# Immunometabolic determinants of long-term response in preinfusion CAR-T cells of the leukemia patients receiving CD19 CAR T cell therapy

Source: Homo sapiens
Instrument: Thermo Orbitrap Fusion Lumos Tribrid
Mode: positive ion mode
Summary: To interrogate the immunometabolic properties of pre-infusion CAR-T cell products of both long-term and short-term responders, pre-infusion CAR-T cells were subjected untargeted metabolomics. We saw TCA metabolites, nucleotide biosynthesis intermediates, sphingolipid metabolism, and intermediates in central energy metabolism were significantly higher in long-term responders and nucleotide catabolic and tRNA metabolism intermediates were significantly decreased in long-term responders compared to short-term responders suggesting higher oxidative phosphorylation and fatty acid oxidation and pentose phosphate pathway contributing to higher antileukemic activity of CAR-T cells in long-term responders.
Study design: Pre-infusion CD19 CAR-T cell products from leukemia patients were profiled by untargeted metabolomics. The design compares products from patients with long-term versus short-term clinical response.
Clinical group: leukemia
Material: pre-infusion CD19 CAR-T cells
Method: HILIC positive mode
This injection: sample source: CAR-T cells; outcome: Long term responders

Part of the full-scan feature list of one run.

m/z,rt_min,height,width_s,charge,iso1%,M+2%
790.537,4.41,3.7e5,6,1,44,-
188.228,4.41,1.5e5,17,-,-,-
169.002,4.41,1.3e5,17,-,-,-
246.110,4.41,1.0e5,29,-,-,-
794.567,4.42,3.8e5,7,1,43,-
625.519,4.42,1.7e5,7,1,41,-
766.537,4.43,9.2e5,6,1,47,-
113.107,4.43,5.2e5,3,-,-,-
764.522,4.44,3.1e5,6,1,52,-
693.562,4.44,1.1e5,9,-,-,-
253.145,4.45,5.7e5,9,1,18,-
178.986,4.45,2.5e5,18,-,-,-
208.991,4.45,1.7e5,41,-,-,-
201.976,4.45,1.5e5,12,-,-,-
664.527,4.45,1.4e5,4,-,-,-
137.059,4.45,9.9e4,30,-,-,-
702.541,4.45,9.5e4,5,-,-,-
214.253,4.46,5.9e5,20,1,17,-
403.426,4.46,5.0e5,10,-,-,-
256.300,4.46,4.6e5,14,-,-,-
388.254,4.46,1.5e5,12,-,-,-
204.223,4.46,1.2e5,12,-,-,-
415.153,4.46,1.2e5,30,-,-,-
142.159,4.47,6.3e5,25,1,11,-
118.086,4.47,6.2e5,13,-,-,-
146.118,4.47,5.3e5,11,1,12,-
692.523,4.47,1.1e5,7,-,-,-
740.522,4.48,3.7e5,6,1,49,-
678.507,4.48,3.0e5,5,1,37,-
200.201,4.48,3.0e5,20,-,-,-
202.228,4.48,2.2e5,12,-,-,-
202.226,4.48,1.4e5,14,-,-,-
771.570,4.48,9.9e4,7,-,-,-
181.170,4.48,9.7e4,20,-,-,-
83.060,4.48,7.3e5,4,-,-,-
744.553,4.49,9.2e5,5,1,41,-
742.537,4.49,4.8e5,5,1,57,-
114.066,4.50,3.4e5,20,-,-,-
603.534,4.50,1.7e5,4,-,-,-
184.206,4.50,1.4e5,27,-,-,-
601.519,4.50,9.2e4,4,-,-,-
274.274,4.51,1.7e5,14,-,-,-
622.480,4.52,9.5e4,3,-,-,-
200.237,4.53,3.1e5,14,-,-,-
718.537,4.53,2.8e5,6,1,49,-
716.522,4.53,2.5e5,5,1,42,-
157.133,4.53,1.3e5,18,-,-,-
268.104,4.54,7.1e5,19,-,-,-
690.506,4.54,1.1e5,5,-,-,-
776.579,4.55,1.1e5,3,-,-,-
180.982,4.55,1.1e5,31,-,-,-
83.060,4.56,7.2e5,10,-,-,-
230.248,4.56,1.5e5,12,-,-,-
167.154,4.56,9.4e4,30,-,-,-
690.471,4.57,1.2e5,3,-,-,-
118.086,4.58,7.9e5,7,-,-,-
157.170,4.58,1.6e5,11,-,-,-
404.429,4.58,1.5e5,7,-,-,-
369.348,4.58,9.8e4,16,-,-,-
269.107,4.58,9.4e4,17,-,-,-
678.470,4.59,2.7e5,3,1,35,17
676.455,4.60,1.5e5,4,1,37,-
664.456,4.60,1.5e5,5,1,45,-
239.129,4.61,3.7e5,5,1,16,-
223.083,4.61,9.9e4,10,-,-,-
224.176,4.62,1.7e5,24,-,-,-
156.149,4.63,1.4e5,6,-,-,-
246.987,4.63,1.2e5,9,-,-,-
216.196,4.63,1.1e5,17,-,-,-
218.211,4.64,5.0e5,22,-,-,-
403.426,4.64,4.6e5,3,-,-,-
636.424,4.64,4.5e5,3,1,28,-
147.113,4.64,4.0e5,23,-,-,-
277.191,4.64,3.7e5,12,1,18,-
559.949,4.64,1.1e5,12,-,-,-
114.102,4.65,2.4e5,82,-,-,-
137.052,4.65,1.5e5,11,-,-,-
118.123,4.65,9.4e4,28,-,-,-
159.028,4.65,5.6e5,11,-,-,-
138.043,4.65,2.7e5,12,-,-,-
622.408,4.66,1.9e5,5,-,-,-
223.098,4.67,1.3e5,4,-,-,-
306.005,4.68,2.1e5,13,-,-,-
273.084,4.68,1.2e5,8,-,-,-
189.123,4.69,1.3e5,24,-,-,-
261.003,4.69,1.1e5,12,-,-,-
235.014,4.69,9.8e4,13,-,-,-
608.391,4.69,9.4e4,7,1,45,-
83.060,4.70,6.5e5,3,-,-,-
706.590,4.70,3.6e5,5,1,22,-
426.358,4.70,1.3e5,3,-,-,-
195.099,4.71,4.8e5,11,1,11,-
594.377,4.71,3.6e5,4,1,41,-
329.316,4.71,9.2e4,4,-,-,-
400.342,4.72,5.1e5,3,1,21,-
729.590,4.72,1.8e5,4,1,63,-
677.555,4.72,1.7e5,5,1,36,-
731.605,4.72,1.3e5,5,1,45,-
113.107,4.72,8.6e5,17,-,-,-
115.123,4.72,2.4e5,4,-,-,-
701.559,4.73,1.1e6,4,1,47,-
184.073,4.73,5.7e5,5,-,-,-
580.361,4.73,4.0e5,4,1,30,-
78.175,4.73,3.6e5,3,-,-,-
725.557,4.73,3.2e5,4,1,50,-
178.283,4.73,1.8e5,7,-,-,-
78.176,4.73,1.7e5,3,-,-,-
638.439,4.73,1.4e5,3,-,-,-
78.286,4.73,1.3e5,3,-,-,-
83.060,4.74,6.5e5,3,-,-,-
689.559,4.74,3.6e5,4,1,45,-
371.265,4.74,1.1e5,4,-,-,-
175.001,4.76,1.4e5,35,-,-,-
508.376,4.76,1.3e5,4,1,34,-
301.285,4.76,9.2e4,6,-,-,-
152.047,4.77,2.3e5,29,-,-,-
75.100,4.78,4.5e5,7,-,-,-
115.123,4.80,3.2e5,5,-,-,-
438.298,4.80,2.0e5,8,1,26,-
142.134,4.81,7.2e5,4,1,10,-
216.028,4.81,1.8e5,32,-,-,-
196.181,4.81,1.6e5,15,-,-,-
480.345,4.81,1.4e5,4,1,24,-
544.339,4.81,1.3e5,10,1,48,-
494.361,4.81,1.1e5,4,-,-,-
179.035,4.81,1.1e5,18,-,-,-
210.100,4.81,1.0e5,31,-,-,-
168.149,4.81,9.3e4,21,-,-,-
480.309,4.82,1.3e5,14,-,-,-
115.123,4.84,3.9e5,3,-,-,-
178.284,4.84,2.1e5,4,-,-,-
88.112,4.84,1.6e5,4,-,-,-
367.094,4.85,1.7e5,21,-,-,-
626.523,4.86,7.0e5,3,-,-,-
146.154,4.86,3.9e5,21,-,-,-
546.354,4.87,1.3e5,4,1,30,-
522.355,4.87,7.5e5,3,1,29,-
115.086,4.87,4.4e5,3,-,-,-
466.329,4.87,1.9e5,4,1,25,-
169.133,4.87,9.6e4,17,-,-,-
176.139,4.87,9.2e4,26,-,-,-
75.100,4.88,5.5e5,7,-,-,-
510.355,4.88,1.4e5,3,-,-,-
520.340,4.89,2.9e5,3,1,30,-
115.123,4.90,3.6e5,11,-,-,-
81.045,4.90,3.0e5,3,-,-,-
178.284,4.90,2.3e5,2,-,-,-
136.095,4.90,1.9e5,4,-,-,-
502.293,4.90,1.8e5,3,-,-,-
157.134,4.90,1.7e5,20,-,-,-
518.322,4.90,9.7e4,3,-,-,-
115.086,4.91,4.8e5,3,-,-,-
651.535,4.91,2.1e5,8,1,54,-
438.298,4.91,2.0e5,4,1,26,-
649.519,4.91,1.0e5,4,-,-,-
111.092,4.92,5.7e5,10,-,-,-
653.550,4.92,2.7e5,7,1,49,-
482.361,4.92,2.4e5,3,1,30,-
422.196,4.92,2.2e5,28,-,-,-
395.196,4.92,1.5e5,19,-,-,-
341.305,4.92,1.2e5,10,-,-,-
137.046,4.93,5.5e5,3,-,-,-
655.565,4.93,1.2e5,8,1,42,-
599.504,4.95,3.0e5,8,1,35,-
178.123,4.95,1.9e5,27,-,-,-
247.108,4.95,1.3e5,5,-,-,-
605.549,4.95,1.1e5,6,-,-,-
603.535,4.95,4.7e5,4,1,48,-
601.519,4.95,3.0e5,4,1,39,-
790.558,4.95,2.7e5,7,1,46,13
788.543,4.95,2.5e5,6,1,50,-
182.165,4.95,2.3e5,8,-,-,-
575.503,4.95,1.1e5,8,-,-,-
482.324,4.96,3.1e5,4,1,24,-
762.527,4.96,1.4e5,8,1,56,-
81.045,4.97,3.1e5,35,-,-,-
102.091,4.98,1.1e5,16,-,-,-
577.519,4.98,1.1e5,7,1,41,-
131.118,4.99,5.7e5,14,-,-,-
111.092,5.00,6.6e5,6,1,9,-
101.107,5.00,4.1e5,17,-,-,-
392.246,5.00,3.1e5,37,-,-,-
210.160,5.00,2.2e5,9,1,17,-
236.176,5.00,1.3e5,7,-,-,-
352.215,5.00,1.1e5,20,-,-,-
146.165,5.00,9.4e4,26,-,-,-
83.060,5.02,6.1e5,2,-,-,-
137.046,5.02,5.1e5,4,-,-,-
454.293,5.02,1.7e5,4,-,-,-
267.207,5.03,1.6e5,16,-,-,-
200.005,5.03,1.4e5,18,-,-,-
666.434,5.03,4.3e5,4,1,33,-
262.191,5.03,1.6e5,15,-,-,-
83.060,5.04,6.5e5,2,1,7,-
184.003,5.04,2.1e5,23,-,-,-
200.023,5.05,2.6e5,15,-,-,-
131.081,5.05,9.8e4,29,-,-,-
196.144,5.06,1.7e5,10,-,-,-
154.086,5.06,1.1e5,12,-,-,-
125.107,5.07,5.0e5,20,1,9,-
200.997,5.08,8.3e5,28,1,14,16
128.118,5.08,6.6e5,7,1,10,-
99.092,5.08,2.6e5,7,-,-,-
165.051,5.08,2.4e5,30,-,-,-
324.184,5.08,1.7e5,21,-,-,-
310.168,5.08,1.0e5,24,-,-,-
201.976,5.09,1.7e5,11,-,-,-
262.086,5.09,1.6e5,13,-,-,-
175.985,5.09,1.5e5,15,-,-,-
652.418,5.09,1.1e5,5,1,38,-
137.059,5.09,9.9e4,30,-,-,-
157.975,5.10,3.6e5,21,-,-,-
253.021,5.10,1.3e5,17,-,-,-
386.124,5.10,1.2e5,10,-,-,-
113.046,5.10,1.0e5,15,-,-,-
144.113,5.10,6.0e5,7,-,-,-
158.012,5.10,4.1e5,26,-,-,-
359.125,5.10,2.9e5,10,1,21,-
247.108,5.10,2.4e5,6,-,-,-
106.086,5.10,2.3e5,18,-,-,-
122.081,5.11,5.2e5,9,-,-,-
125.107,5.11,4.8e5,10,-,-,-
137.107,5.11,1.4e5,10,-,-,-
159.970,5.11,1.4e5,25,-,-,-
166.086,5.11,1.3e5,20,-,-,-
116.107,5.11,1.2e5,9,-,-,-
187.063,5.11,1.0e5,3,-,-,-
100.112,5.11,9.7e4,11,-,-,-
247.094,5.12,5.3e5,10,1,14,-
71.060,5.12,3.9e5,3,-,-,-
152.071,5.12,3.7e5,22,-,-,-
120.081,5.12,2.9e5,8,-,-,-
197.128,5.12,1.5e5,13,-,-,-
186.993,5.12,1.3e5,11,-,-,-
130.065,5.12,1.2e5,5,-,-,-
338.145,5.12,9.9e4,12,-,-,-
83.060,5.13,6.6e5,2,-,-,-
87.092,5.13,5.0e5,26,-,-,-
143.118,5.13,3.0e5,12,-,-,-
100.087,5.13,1.7e5,21,-,-,-
241.204,5.13,1.6e5,3,-,-,-
165.139,5.13,1.6e5,5,-,-,-
174.957,5.13,1.3e5,11,-,-,-
121.076,5.13,1.1e5,4,-,-,-
139.050,5.13,1.1e5,10,-,-,-
129.102,5.14,8.2e5,11,-,-,-
182.165,5.14,2.8e5,4,-,-,-
73.076,5.15,1.1e5,7,-,-,-
194.118,5.15,9.7e4,35,-,-,-
200.968,5.15,9.5e4,13,-,-,-
337.143,5.16,5.9e5,16,-,-,-
261.078,5.16,2.6e5,12,-,-,-
156.984,5.16,2.0e5,5,-,-,-
435.179,5.16,1.5e5,27,-,-,-
408.180,5.16,1.5e5,16,-,-,-
177.139,5.16,1.2e5,26,-,-,-
182.081,5.16,1.1e5,17,-,-,-
506.217,5.16,9.2e4,15,-,-,-
131.118,5.17,5.9e5,4,-,-,-
71.060,5.18,7.2e5,4,-,-,-
269.088,5.19,1.8e5,6,-,-,-
347.954,5.19,1.4e5,4,-,-,-
236.176,5.20,1.6e5,6,-,-,-
112.050,5.21,4.0e5,11,-,-,-
83.060,5.21,6.1e5,7,-,-,-
174.160,5.21,1.2e5,6,-,-,-
187.108,5.23,1.6e5,31,-,-,-
129.102,5.26,6.1e5,4,-,-,-
555.055,5.26,1.4e5,10,-,-,-
178.285,5.27,1.6e5,4,-,-,-
170.129,5.28,3.1e5,5,-,-,-
88.076,5.28,2.1e5,15,-,-,-
104.107,5.30,4.6e5,5,-,-,-
156.113,5.30,3.7e5,5,1,10,7
196.144,5.30,1.6e5,8,-,-,-
87.092,5.31,4.2e5,8,-,-,-
129.102,5.31,4.0e5,2,-,-,-
88.076,5.31,2.4e5,4,-,-,-
113.071,5.31,1.9e5,43,-,-,-
83.060,5.32,6.1e5,4,-,-,-
97.076,5.32,4.9e5,8,-,-,-
112.050,5.32,3.7e5,6,-,-,-
102.091,5.32,1.0e5,9,-,-,-
130.159,5.33,7.4e5,14,-,-,-
131.118,5.33,5.1e5,3,-,-,-
269.976,5.34,2.8e5,2,-,-,-
347.954,5.34,2.7e5,2,-,-,-
98.071,5.34,2.6e5,4,-,-,-
178.285,5.34,1.6e5,3,-,-,-
425.932,5.34,1.3e5,3,-,-,-
258.976,5.34,1.2e5,3,-,-,-
197.988,5.34,1.2e5,3,-,-,-
503.908,5.34,1.1e5,3,-,-,-
122.096,5.36,7.3e5,4,-,-,-
83.060,5.36,5.6e5,3,-,-,-
73.076,5.36,1.4e5,5,-,-,-
131.118,5.38,5.9e5,5,-,-,-
114.102,5.38,1.2e5,5,-,-,-
129.102,5.40,5.2e5,11,-,-,-
178.285,5.41,1.5e5,2,-,-,-
117.113,5.42,2.5e5,3,-,-,-
176.139,5.42,1.3e5,6,-,-,-
291.070,5.42,1.0e5,5,-,-,-
327.141,5.43,3.3e5,5,1,15,-
87.092,5.44,3.4e5,5,-,-,-
153.090,5.44,1.4e5,5,-,-,-
138.043,5.44,1.1e5,8,-,-,-
269.976,5.46,3.4e5,5,-,-,-
347.954,5.46,3.0e5,3,-,-,-
98.071,5.46,2.8e5,3,-,-,-
425.931,5.46,1.6e5,3,-,-,-
105.110,5.48,2.4e5,3,-,-,-
97.076,5.50,2.6e5,2,-,-,-
658.066,5.51,1.0e5,10,-,-,-
83.060,5.52,5.9e5,4,-,-,-
287.044,5.52,3.9e5,13,-,-,-
552.060,5.52,3.8e5,12,-,-,-
446.054,5.52,2.7e5,11,1,28,-
391.054,5.52,1.6e5,10,-,-,-
289.041,5.52,1.5e5,10,-,-,-
393.051,5.52,1.5e5,12,-,-,-
501.054,5.52,1.3e5,14,-,-,-
365.550,5.52,1.1e5,9,-,-,-
101.071,5.53,9.3e5,4,1,4,-
177.044,5.53,8.3e5,12,-,-,-
179.041,5.53,7.6e5,13,-,-,-
338.050,5.53,7.3e5,12,-,-,-
285.047,5.53,7.0e5,11,-,-,-
340.047,5.53,6.5e5,13,-,-,-
719.058,5.53,5.4e5,12,-,-,-
707.075,5.53,3.3e5,12,-,-,-
342.044,5.53,2.2e5,13,-,-,-
444.057,5.53,2.1e5,11,-,-,-
555.055,5.53,2.0e5,13,1,55,-
499.057,5.53,1.9e5,11,-,-,-
497.060,5.53,1.8e5,11,-,-,-
89.034,5.53,1.7e5,15,-,-,-
718.059,5.53,1.1e5,8,-,-,-
366.549,5.53,1.1e5,11,-,-,-
445.055,5.53,1.1e5,10,-,-,-
660.064,5.53,1.0e5,10,-,-,-
337.052,5.53,1.0e5,14,-,-,-
283.050,5.56,4.1e5,13,-,-,-
553.059,5.56,3.5e5,12,-,-,-
178.283,5.56,3.2e5,3,-,-,-
554.057,5.56,3.1e5,12,-,-,-
714.065,5.56,3.0e5,10,-,-,-
97.076,5.56,2.9e5,5,-,-,-
181.038,5.56,2.4e5,15,-,-,-
550.063,5.56,1.7e5,10,-,-,-
339.049,5.56,1.7e5,10,-,-,-
448.051,5.56,1.6e5,10,-,-,-
605.063,5.56,1.2e5,12,-,-,-
118.123,5.56,1.1e5,6,-,-,-
606.062,5.56,1.0e5,10,-,-,-
208.125,5.56,9.5e4,7,-,-,-
83.060,5.57,5.3e5,5,-,-,-
336.053,5.57,2.9e5,12,-,-,-
551.062,5.57,2.7e5,10,-,-,-
712.068,5.57,2.5e5,13,-,-,-
721.055,5.57,1.5e5,10,-,-,-
607.060,5.57,1.4e5,12,1,47,52
162.111,5.57,1.2e5,7,-,-,-
121.084,5.58,4.5e5,8,-,-,-
114.102,5.58,1.2e5,9,-,-,-
207.113,5.59,2.8e5,7,-,-,-
209.113,5.59,1.4e5,7,-,-,-
134.117,5.59,1.2e5,6,-,-,-
156.113,5.61,3.1e5,9,-,-,-
120.081,5.61,2.2e5,10,-,-,-
88.076,5.63,4.2e5,5,-,-,-
97.076,5.64,3.9e5,4,-,-,-
347.954,5.65,3.1e5,3,-,-,-
178.283,5.65,2.1e5,2,-,-,-
425.931,5.65,1.7e5,3,-,-,-
269.976,5.66,3.8e5,3,-,-,-
127.087,5.66,3.7e5,18,-,-,-
258.976,5.66,1.5e5,2,-,-,-
257.955,5.66,1.4e5,2,-,-,-
503.909,5.66,1.4e5,3,-,-,-
197.989,5.66,1.2e5,3,-,-,-
199.009,5.66,1.1e5,2,-,-,-
131.118,5.67,5.2e5,4,-,-,-
152.071,5.67,5.2e5,7,1,8,-
137.046,5.67,3.6e5,4,-,-,-
170.129,5.67,2.2e5,11,-,-,-
154.086,5.67,9.4e4,6,-,-,-
328.124,5.67,3.0e5,5,1,13,-
182.081,5.67,1.2e5,5,-,-,-
105.066,5.67,1.1e5,7,-,-,-
130.159,5.68,1.0e6,8,-,-,-
83.060,5.68,6.0e5,11,-,-,-
337.143,5.68,5.1e5,5,1,14,-
97.076,5.68,4.9e5,5,1,7,-
173.128,5.68,4.5e5,15,1,8,-
127.087,5.68,3.4e5,52,-,-,-
125.107,5.68,2.8e5,5,-,-,-
122.081,5.68,2.6e5,5,-,-,-
408.180,5.68,2.1e5,5,1,20,-
210.993,5.68,1.7e5,5,-,-,-
